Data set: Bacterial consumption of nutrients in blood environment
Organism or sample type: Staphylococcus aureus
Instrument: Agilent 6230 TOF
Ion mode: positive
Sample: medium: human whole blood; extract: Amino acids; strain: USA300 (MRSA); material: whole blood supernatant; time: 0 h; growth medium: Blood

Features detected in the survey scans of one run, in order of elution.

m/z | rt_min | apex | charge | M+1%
194.120 | 8.01 | 9.5e3 | - | -
682.799 | 8.01 | 8.0e3 | - | -
98.058 | 8.04 | 1.7e4 | - | -
114.033 | 8.04 | 1.3e4 | - | -
60.079 | 8.06 | 3.6e4 | - | -
140.032 | 8.06 | 2.1e4 | - | -
215.968 | 8.09 | 1.5e4 | - | -
112.054 | 8.11 | 8.5e3 | - | -
198.114 | 8.13 | 4.5e4 | - | -
119.103 | 8.13 | 3.8e4 | - | -
247.242 | 8.13 | 2.2e4 | - | -
208.061 | 8.13 | 1.9e4 | - | -
274.132 | 8.13 | 1.3e4 | - | -
182.122 | 8.13 | 1.0e4 | - | -
193.158 | 8.14 | 2.2e4 | - | -
275.126 | 8.16 | 1.0e4 | - | -
258.159 | 8.18 | 1.8e4 | - | -
262.187 | 8.18 | 1.6e4 | - | -
205.131 | 8.18 | 1.0e4 | - | -
224.034 | 8.19 | 1.1e4 | - | -
191.176 | 8.19 | 9.7e3 | - | -
111.043 | 8.21 | 1.2e4 | - | -
345.225 | 8.31 | 8.6e3 | - | -
394.879 | 8.33 | 2.2e4 | - | -
462.866 | 8.33 | 1.8e4 | - | -
490.229 | 8.33 | 7.7e3 | - | -
271.185 | 8.36 | 2.5e4 | - | -
108.951 | 8.36 | 1.5e4 | - | -
232.984 | 8.38 | 8.0e3 | - | -
546.828 | 8.39 | 1.0e4 | - | -
295.214 | 8.43 | 8.5e3 | - | -
176.144 | 8.43 | 7.7e3 | - | -
152.070 | 8.46 | 2.7e4 | - | -
149.978 | 8.48 | 9.8e3 | - | -
173.077 | 8.49 | 3.5e4 | - | -
147.080 | 8.49 | 1.2e4 | - | -
124.073 | 8.51 | 2.5e4 | - | -
430.251 | 8.51 | 9.9e3 | - | -
555.373 | 8.51 | 8.7e3 | 1 | 39
111.046 | 8.53 | 1.2e4 | - | -
329.232 | 8.53 | 9.1e3 | - | -
184.101 | 8.54 | 2.4e4 | - | -
575.494 | 8.54 | 2.0e4 | 1 | 39
256.179 | 8.54 | 9.8e3 | - | -
127.019 | 8.54 | 8.4e3 | - | -
326.892 | 8.56 | 2.5e4 | - | -
485.265 | 8.56 | 1.3e4 | - | -
310.206 | 8.56 | 9.6e3 | - | -
415.048 | 8.58 | 2.7e4 | - | -
553.373 | 8.59 | 4.5e4 | 1 | 38
447.145 | 8.59 | 1.9e4 | - | -
478.841 | 8.59 | 1.3e4 | - | -
355.287 | 8.59 | 1.2e4 | - | -
111.048 | 8.59 | 1.1e4 | - | -
614.814 | 8.59 | 8.8e3 | - | -
189.056 | 8.61 | 3.6e4 | - | -
278.215 | 8.61 | 1.3e4 | - | -
182.134 | 8.61 | 9.3e3 | - | -
164.092 | 8.63 | 2.4e4 | - | -
497.259 | 8.64 | 9.7e3 | 1 | 41
182.062 | 8.66 | 1.5e4 | - | -
471.112 | 8.68 | 2.5e4 | - | -
108.043 | 8.68 | 1.6e4 | - | -
166.092 | 8.68 | 8.9e3 | - | -
397.249 | 8.71 | 1.2e4 | - | -
116.109 | 8.73 | 1.3e4 | - | -
83.058 | 8.73 | 1.1e4 | - | -
147.108 | 8.73 | 9.5e3 | - | -
277.112 | 8.73 | 9.0e3 | - | -
125.061 | 8.76 | 1.0e4 | - | -
62.062 | 8.78 | 2.1e4 | - | -
158.156 | 8.81 | 1.0e4 | - | -
176.139 | 8.83 | 1.4e4 | - | -
176.015 | 8.84 | 3.0e4 | - | -
116.115 | 8.84 | 1.1e4 | - | -
391.216 | 8.86 | 1.4e4 | - | -
198.114 | 8.88 | 4.5e4 | - | -
75.046 | 8.88 | 1.2e4 | - | -
208.062 | 8.89 | 1.7e4 | - | -
248.245 | 8.89 | 8.4e3 | - | -
102.091 | 8.91 | 3.3e4 | - | -
345.230 | 8.91 | 2.8e4 | 1 | 28
182.117 | 8.91 | 9.8e3 | - | -
488.332 | 8.91 | 9.1e3 | - | -
262.185 | 8.93 | 2.5e4 | - | -
178.139 | 8.93 | 2.1e4 | - | -
224.035 | 8.93 | 1.5e4 | - | -
112.054 | 8.93 | 1.3e4 | - | -
235.168 | 8.93 | 9.3e3 | - | -
489.320 | 8.93 | 9.2e3 | - | -
429.315 | 8.94 | 1.1e4 | - | -
823.220 | 8.94 | 1.0e4 | - | -
133.137 | 8.94 | 9.1e3 | - | -
58.067 | 8.94 | 9.1e3 | - | -
88.078 | 8.96 | 2.6e4 | - | -
769.156 | 8.96 | 8.4e3 | - | -
258.905 | 8.98 | 3.6e4 | - | -
475.332 | 8.98 | 2.8e4 | 2 | 47
144.985 | 8.98 | 1.8e4 | - | -
485.278 | 8.98 | 1.0e4 | - | -
